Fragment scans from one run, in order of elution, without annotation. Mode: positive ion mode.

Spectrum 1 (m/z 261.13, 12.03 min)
134.72; 2
232.12; 12
248.13; 20
257.09; 9
261.13; 100
261.18; 4

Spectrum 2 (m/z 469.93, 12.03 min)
116.05; 70
129.99; 51
130.00; 59
130.97; 47
132.99; 44
158.96; 54
185.80; 41
216.92; 44
226.95; 100
244.97; 37
256.93; 38
265.96; 94
266.00; 47
354.85; 41
383.88; 47
402.19; 51
467.37; 49
468.29; 49

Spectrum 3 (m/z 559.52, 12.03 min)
126.83; 33
139.30; 40
222.90; 34
240.75; 34
284.91; 29
330.85; 29
348.88; 33
352.91; 34
357.22; 30
418.85; 34
444.88; 85
466.87; 33
519.79; 33
525.34; 32
556.35; 34
557.44; 34
559.39; 84
559.52; 100

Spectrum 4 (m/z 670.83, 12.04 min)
129.99; 53
137.01; 62
151.34; 55
158.96; 100
175.03; 51
226.95; 55
265.96; 49
294.94; 53
340.36; 51
353.86; 67
362.93; 62
367.89; 54
399.33; 50
430.92; 69
502.36; 55
535.15; 51
545.45; 53
606.93; 49

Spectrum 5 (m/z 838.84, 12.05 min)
224.04; 23
226.95; 100
281.94; 23
330.24; 26
393.92; 23
430.92; 36
439.16; 25
471.82; 22
498.90; 50
543.24; 22
566.89; 30
570.76; 24
671.37; 22
689.87; 22
702.86; 45
704.87; 26
751.26; 26
770.87; 26

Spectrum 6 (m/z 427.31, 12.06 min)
133.69; 15
158.96; 31
226.95; 100
258.06; 8
276.94; 12
291.12; 9
292.91; 8
311.31; 16
332.89; 9
349.34; 14
357.15; 14
371.22; 14
387.14; 10
390.87; 9
404.68; 15
411.14; 12
425.29; 12
427.32; 27

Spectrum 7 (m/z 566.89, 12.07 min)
158.96; 45
165.55; 19
226.95; 100
227.96; 15
265.97; 22
265.99; 16
273.97; 16
276.93; 18
283.27; 17
294.94; 20
308.13; 16
353.88; 16
362.92; 86
363.93; 17
430.91; 54
458.86; 15
499.40; 16
523.32; 19

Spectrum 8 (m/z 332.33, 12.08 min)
129.99; 25
197.98; 9
218.38; 3
226.95; 17
240.27; 17
241.29; 29
249.43; 15
265.97; 16
289.90; 18
306.92; 8
315.09; 14
330.16; 11
330.19; 9
332.20; 20
332.20; 19
332.33; 100

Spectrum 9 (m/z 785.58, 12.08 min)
105.39; 31
132.98; 25
156.64; 26
158.98; 25
226.96; 81
227.21; 29
312.89; 34
352.67; 28
387.58; 26
422.82; 24
430.92; 24
446.90; 30
538.95; 29
558.81; 27
618.25; 25
630.92; 29
705.24; 30
785.57; 100

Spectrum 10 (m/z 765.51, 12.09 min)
218.92; 58
226.96; 45
383.11; 39
390.24; 48
512.82; 60
589.46; 44
589.57; 40
590.48; 48
610.74; 40
646.28; 42
658.89; 40
670.83; 44
686.79; 56
701.30; 40
763.17; 46
763.58; 47
765.51; 100
765.64; 40

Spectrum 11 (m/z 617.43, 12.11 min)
132.35; 38
137.07; 37
174.93; 52
186.63; 57
218.96; 48
284.85; 36
334.87; 47
337.23; 37
361.88; 39
430.90; 42
437.91; 43
479.43; 43
483.10; 40
551.32; 55
615.37; 38
615.57; 59
617.42; 100
617.47; 45

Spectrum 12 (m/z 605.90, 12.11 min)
129.98; 82
137.12; 43
226.94; 38
239.10; 42
265.96; 100
270.98; 45
283.27; 45
325.88; 41
341.59; 48
362.92; 45
469.93; 36
515.33; 48
537.25; 42
559.88; 46
564.85; 40
595.20; 38
602.33; 39
603.41; 91

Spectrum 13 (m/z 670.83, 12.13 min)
203.06; 41
226.95; 61
265.96; 100
283.26; 77
285.88; 46
335.26; 43
350.83; 45
362.92; 57
379.93; 40
395.89; 45
396.91; 50
401.94; 81
402.93; 44
469.92; 56
495.32; 40
584.32; 47
668.60; 41
670.97; 40

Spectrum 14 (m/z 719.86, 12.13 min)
98.08; 32
122.22; 37
135.01; 41
158.96; 100
173.92; 40
225.11; 32
226.96; 45
330.89; 34
332.89; 32
341.26; 31
456.83; 37
465.95; 41
473.87; 32
544.37; 40
583.89; 46
627.81; 32
647.82; 38
718.03; 39

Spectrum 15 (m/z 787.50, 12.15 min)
221.01; 13
226.95; 22
301.21; 20
480.82; 14
531.25; 27
533.27; 16
534.26; 13
535.29; 15
544.77; 15
583.88; 14
615.50; 33
616.54; 14
670.82; 16
676.77; 12
703.95; 13
706.75; 12
785.62; 15
787.50; 100

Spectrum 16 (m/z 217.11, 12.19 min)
110.66; 29
148.32; 19
188.15; 24
215.09; 15
217.11; 100

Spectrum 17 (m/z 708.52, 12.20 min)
230.93; 27
265.96; 35
362.94; 24
363.21; 24
398.84; 24
439.21; 29
468.44; 25
495.26; 63
496.32; 24
498.28; 24
507.13; 27
551.33; 31
552.33; 55
663.45; 86
664.46; 52
705.12; 51
706.13; 33
708.51; 100

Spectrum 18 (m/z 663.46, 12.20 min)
132.99; 60
311.29; 49
344.81; 53
362.92; 50
366.93; 52
383.13; 50
383.16; 56
439.20; 66
440.20; 51
456.86; 49
462.91; 51
495.26; 100
578.86; 50
615.81; 50
629.90; 63
661.44; 59
663.46; 87
663.57; 54

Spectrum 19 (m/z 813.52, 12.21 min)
146.12; 100
147.11; 45
150.13; 47
176.76; 69
226.95; 77
523.77; 45
531.25; 74
538.02; 45
605.90; 61
683.13; 48
743.78; 49
747.71; 56
769.82; 53
809.50; 72
811.52; 63
813.53; 72
813.63; 53
813.82; 57

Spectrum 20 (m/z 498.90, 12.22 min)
138.06; 13
158.96; 21
172.14; 22
226.95; 100
227.67; 12
286.03; 16
297.07; 17
335.17; 17
351.84; 17
362.92; 35
363.93; 16
388.85; 12
397.17; 13
434.88; 16
455.11; 14
496.31; 13
496.36; 20
496.83; 16

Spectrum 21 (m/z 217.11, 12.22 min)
158.11; 20
172.10; 20
200.93; 32
201.14; 30
201.65; 12
215.13; 23
217.11; 100
217.17; 27

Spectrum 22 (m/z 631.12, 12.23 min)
158.96; 73
226.95; 58
242.92; 24
243.03; 25
268.97; 27
328.91; 27
362.93; 100
429.27; 27
430.90; 50
430.93; 99
495.15; 37
549.30; 24
584.83; 26
595.36; 27
598.38; 28
599.36; 31
628.38; 24
631.15; 25

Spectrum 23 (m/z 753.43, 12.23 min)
226.95; 39
255.06; 33
311.01; 33
356.18; 47
412.86; 39
471.20; 34
488.82; 34
501.78; 34
672.78; 41
675.26; 40
680.24; 43
685.42; 63
686.45; 52
687.44; 38
702.24; 39
709.37; 100
710.37; 41
711.38; 56

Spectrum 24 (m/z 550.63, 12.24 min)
129.99; 13
226.95; 14
233.20; 12
265.96; 13
298.35; 14
322.89; 12
341.60; 13
345.01; 12
408.20; 12
449.21; 15
464.30; 12
465.29; 16
498.83; 12
513.32; 12
547.39; 14
548.37; 15
548.83; 12
550.63; 100

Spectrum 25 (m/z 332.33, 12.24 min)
118.37; 22
126.89; 18
129.98; 45
197.98; 24
198.99; 26
203.30; 3
221.97; 29
226.95; 23
235.14; 32
241.27; 28
265.97; 44
266.96; 28
267.04; 15
332.33; 100

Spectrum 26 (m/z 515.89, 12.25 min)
107.97; 54
158.97; 57
201.86; 50
203.86; 62
226.95; 72
242.93; 100
243.94; 47
246.81; 47
334.06; 51
343.98; 49
351.80; 47
362.95; 49
421.83; 49
482.80; 73
512.32; 55
513.38; 64
513.40; 51
514.31; 73

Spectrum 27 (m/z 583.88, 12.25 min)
150.94; 51
158.96; 43
208.29; 42
226.96; 100
240.92; 48
282.97; 47
311.74; 42
330.89; 44
332.11; 53
352.89; 46
378.91; 46
379.92; 52
386.82; 43
430.92; 45
470.96; 57
545.26; 49
547.84; 55
548.85; 52

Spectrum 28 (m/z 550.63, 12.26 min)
162.95; 15
170.96; 14
226.95; 15
243.94; 18
271.30; 14
295.20; 18
298.34; 15
308.91; 16
350.96; 21
355.15; 17
371.16; 15
381.15; 17
434.86; 14
506.79; 15
548.35; 33
548.63; 16
550.63; 100
550.67; 37

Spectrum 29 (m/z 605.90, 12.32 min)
132.99; 49
184.89; 51
197.02; 49
197.98; 49
213.11; 47
216.92; 47
226.95; 85
226.97; 44
230.93; 48
243.95; 63
265.97; 75
401.93; 41
401.97; 42
402.95; 42
469.96; 59
525.86; 41
603.41; 100
606.28; 44

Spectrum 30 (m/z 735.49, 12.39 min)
123.94; 29
157.08; 34
226.95; 78
329.24; 29
362.93; 52
373.44; 41
405.51; 29
419.51; 31
420.78; 37
422.88; 31
464.88; 31
465.22; 29
531.31; 31
629.27; 31
634.78; 44
663.88; 32
665.22; 30
735.49; 100

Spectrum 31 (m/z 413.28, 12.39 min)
106.96; 43
139.72; 47
158.96; 47
251.67; 35
253.15; 40
276.92; 34
282.87; 36
317.36; 36
325.97; 42
334.66; 54
338.22; 31
371.16; 100
371.24; 36
372.17; 32
411.30; 39
413.28; 76
413.35; 64
413.66; 54

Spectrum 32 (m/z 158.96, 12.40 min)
100.58; 51
104.05; 84
104.72; 44
116.21; 63
116.97; 79
123.96; 100
129.07; 95
135.59; 12
135.98; 91
138.02; 37
144.55; 81
145.08; 98

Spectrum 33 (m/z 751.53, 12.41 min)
175.95; 18
176.14; 17
241.04; 18
242.92; 18
259.92; 16
495.29; 29
497.30; 18
570.86; 17
608.81; 17
617.90; 16
657.84; 15
663.71; 16
694.33; 17
710.38; 17
728.75; 18
749.49; 30
749.54; 21
751.53; 100

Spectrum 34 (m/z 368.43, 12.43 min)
116.54; 6
133.13; 6
220.69; 5
242.20; 5
252.87; 5
286.27; 4
290.58; 5
290.92; 5
297.62; 4
300.14; 4
311.09; 4
324.32; 5
324.34; 5
360.26; 6
364.18; 4
368.24; 6
368.43; 100
368.55; 5

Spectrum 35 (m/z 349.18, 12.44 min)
145.96; 17
161.23; 5
192.11; 23
194.09; 14
214.96; 16
225.06; 16
248.08; 13
289.18; 14
305.20; 4
308.28; 11
332.12; 10
347.17; 25
347.26; 14
347.59; 6
349.14; 13
349.18; 100
349.23; 11

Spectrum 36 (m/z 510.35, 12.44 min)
129.98; 64
226.95; 75
236.98; 73
242.43; 66
242.93; 69
265.96; 59
271.00; 61
325.88; 62
337.81; 70
344.13; 58
353.44; 66
376.25; 55
415.88; 56
445.38; 69
470.17; 69
475.31; 69
488.82; 70
510.33; 100

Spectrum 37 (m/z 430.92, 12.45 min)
158.97; 25
184.90; 10
226.95; 100
226.99; 7
227.96; 7
228.96; 7
246.70; 10
265.96; 8
294.93; 7
300.88; 7
322.87; 6
345.05; 8
361.33; 8
374.78; 8
385.87; 8
429.32; 11
431.21; 7
431.31; 8

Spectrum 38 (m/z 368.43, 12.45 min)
158.96; 8
165.20; 5
174.96; 15
186.14; 8
197.98; 11
210.16; 1
232.95; 9
249.25; 4
250.23; 13
281.26; 7
300.90; 9
319.34; 7
368.32; 10
368.35; 8
368.39; 9
368.43; 100
368.50; 12

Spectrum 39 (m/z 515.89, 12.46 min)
135.00; 54
158.96; 71
175.96; 54
176.94; 54
222.03; 69
226.95; 74
270.99; 61
309.99; 60
337.79; 54
362.93; 100
365.17; 59
386.19; 64
447.91; 56
452.82; 54
454.83; 57
471.78; 64
512.88; 57
513.35; 60

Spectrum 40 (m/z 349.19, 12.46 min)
131.91; 5
137.11; 59
154.91; 57
158.96; 52
175.95; 29
186.78; 21
194.06; 39
226.95; 38
238.91; 31
281.15; 26
324.46; 78
349.19; 100
349.24; 43

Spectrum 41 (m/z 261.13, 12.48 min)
111.43; 12
114.31; 8
135.00; 7
152.74; 21
160.99; 19
191.02; 13
216.13; 14
220.85; 5
232.26; 5
233.11; 13
241.89; 14
247.12; 8
259.12; 17
259.21; 14
259.28; 12
261.10; 15
261.13; 100
261.17; 15

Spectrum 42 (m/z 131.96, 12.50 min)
99.18; 44
99.51; 46
111.98; 5
121.97; 37
130.16; 100
131.96; 24
131.98; 34

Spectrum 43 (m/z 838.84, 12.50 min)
123.88; 23
158.97; 39
189.03; 23
191.92; 23
226.95; 100
430.91; 39
444.91; 24
465.79; 28
483.80; 27
498.88; 23
566.89; 39
574.51; 24
702.85; 43
732.79; 24
738.77; 27
796.42; 23
835.51; 23
839.06; 24

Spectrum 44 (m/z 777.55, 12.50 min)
200.00; 49
226.95; 92
420.88; 54
446.41; 64
465.23; 51
488.85; 52
522.82; 48
573.87; 58
664.81; 49
667.35; 49
700.26; 49
707.23; 49
708.29; 68
709.82; 68
721.62; 49
726.25; 47
738.26; 53
777.55; 100

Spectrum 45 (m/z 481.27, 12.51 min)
130.00; 90
158.97; 79
166.96; 60
175.11; 71
216.92; 71
226.95; 63
260.98; 77
276.93; 73
329.27; 100
369.19; 65
371.17; 77
403.94; 73
411.03; 61
412.13; 65
442.32; 68
471.46; 95
476.80; 77
481.26; 82

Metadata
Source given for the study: Montastraea annularis
Instrument: maXis
Method: maXis
Dataset: M annularis microbial community isolates
Keywords: proteomics
